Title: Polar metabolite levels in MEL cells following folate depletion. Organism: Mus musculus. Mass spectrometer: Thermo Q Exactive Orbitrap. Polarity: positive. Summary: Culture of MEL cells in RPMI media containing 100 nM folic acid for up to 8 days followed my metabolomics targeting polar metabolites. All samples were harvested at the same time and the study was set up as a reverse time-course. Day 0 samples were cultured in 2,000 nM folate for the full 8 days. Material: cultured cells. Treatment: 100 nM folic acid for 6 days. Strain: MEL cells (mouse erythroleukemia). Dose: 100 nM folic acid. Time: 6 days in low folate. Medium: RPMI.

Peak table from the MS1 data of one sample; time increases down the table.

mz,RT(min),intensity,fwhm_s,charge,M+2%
238.180,3.62,6.3e4,91,-,-
209.154,3.62,5.4e4,10,-,-
229.154,3.65,3.0e5,44,-,-
273.045,3.65,1.9e5,15,-,-
124.076,3.65,5.8e4,12,-,-
113.071,3.67,7.7e5,13,1,-
121.040,3.67,1.8e5,23,-,-
171.078,3.67,1.3e5,13,-,-
137.082,3.67,7.2e4,6,-,-
136.022,3.67,6.0e4,7,-,-
134.060,3.70,9.8e4,15,-,-
196.077,3.70,7.2e4,12,-,-
129.102,3.70,7.2e4,60,-,-
122.071,3.70,6.5e4,13,-,-
301.285,3.70,5.2e4,51,-,-
170.074,3.72,2.4e5,13,-,-
153.074,3.72,1.4e5,18,-,-
172.085,3.72,1.4e5,15,-,-
146.027,3.72,5.9e4,19,-,-
112.087,3.75,6.6e4,13,-,-
119.126,3.75,6.4e4,16,-,-
272.078,3.77,2.0e5,23,-,-
273.070,3.77,8.0e4,22,-,-
785.651,3.77,6.1e4,18,-,-
254.160,3.77,6.7e4,31,-,-
150.055,3.79,5.3e5,15,-,-
312.130,3.79,9.5e4,16,-,-
241.093,3.82,2.4e5,16,-,-
209.102,3.82,1.0e5,34,-,-
116.071,3.82,9.9e4,140,-,-
167.082,3.82,8.9e4,41,-,-
693.561,3.82,6.1e4,15,-,-
775.602,3.82,6.1e4,9,-,-
731.541,3.82,6.0e4,18,-,-
246.170,3.82,5.5e4,10,-,-
193.134,3.82,5.5e4,13,-,-
269.161,3.82,5.1e4,18,-,-
258.170,3.82,5.1e4,7,-,-
130.059,3.84,1.3e5,22,-,-
125.107,3.84,5.1e4,21,-,-
257.153,3.87,8.0e4,11,-,-
151.116,3.87,6.2e4,15,-,-
170.091,3.87,5.3e4,6,-,-
157.072,3.89,6.8e4,9,-,-
322.910,3.89,5.6e4,12,-,-
238.093,3.92,2.7e5,18,-,-
262.201,3.92,7.8e4,22,-,-
205.086,3.92,6.3e4,12,-,-
614.483,3.92,6.0e4,25,-,-
781.555,3.92,5.5e4,7,-,-
340.348,3.92,5.3e4,4,-,-
172.116,3.94,5.4e5,408,-,-
203.183,3.97,6.2e4,38,-,-
244.932,3.97,5.4e4,6,-,-
144.927,3.99,2.1e5,148,-,-
158.137,3.99,8.1e4,94,-,-
119.085,3.99,6.8e4,29,-,-
319.197,4.01,1.7e5,37,-,-
358.201,4.01,1.4e5,171,-,-
364.136,4.01,1.2e5,111,-,-
170.117,4.01,6.4e4,19,-,-
210.112,4.01,5.7e4,22,-,-
148.097,4.01,5.4e4,21,-,-
340.212,4.01,5.4e4,18,-,-
229.097,4.04,3.4e5,23,1,-
274.139,4.04,1.1e5,38,-,-
157.170,4.06,2.0e5,69,-,-
720.552,4.06,7.6e4,22,-,-
246.133,4.06,6.8e4,48,-,-
122.071,4.06,5.5e4,7,-,-
208.170,4.06,5.3e4,10,-,-
156.102,4.06,5.2e4,25,-,-
246.170,4.06,5.2e4,6,-,-
189.123,4.09,1.6e5,48,-,-
143.040,4.09,5.8e4,25,-,-
172.097,4.09,5.8e4,26,-,-
211.200,4.09,5.1e4,24,-,-
248.160,4.11,4.0e5,40,-,-
251.077,4.11,2.2e5,15,-,-
128.071,4.11,1.0e5,47,-,-
296.135,4.11,9.2e4,13,-,-
157.097,4.11,6.9e4,23,-,-
550.629,4.11,6.7e4,22,-,-
472.113,4.11,5.9e4,35,-,-
769.554,4.11,5.5e4,13,-,-
299.054,4.11,5.2e4,25,-,-
227.103,4.14,6.9e4,53,-,-
258.108,4.16,2.7e5,20,1,-
249.062,4.16,8.5e4,15,-,-
160.153,4.16,8.1e4,104,-,-
219.134,4.16,6.8e4,35,-,-
74.060,4.16,6.4e4,32,-,-
314.092,4.16,6.4e4,19,-,-
85.076,4.23,2.8e5,6,-,-
152.057,4.26,2.4e5,29,-,-
140.057,4.26,7.0e4,10,-,-
349.208,4.26,5.4e4,40,-,-
264.144,4.28,2.4e5,37,-,-
159.169,4.28,6.0e4,38,-,-
180.065,4.31,3.0e5,26,-,-
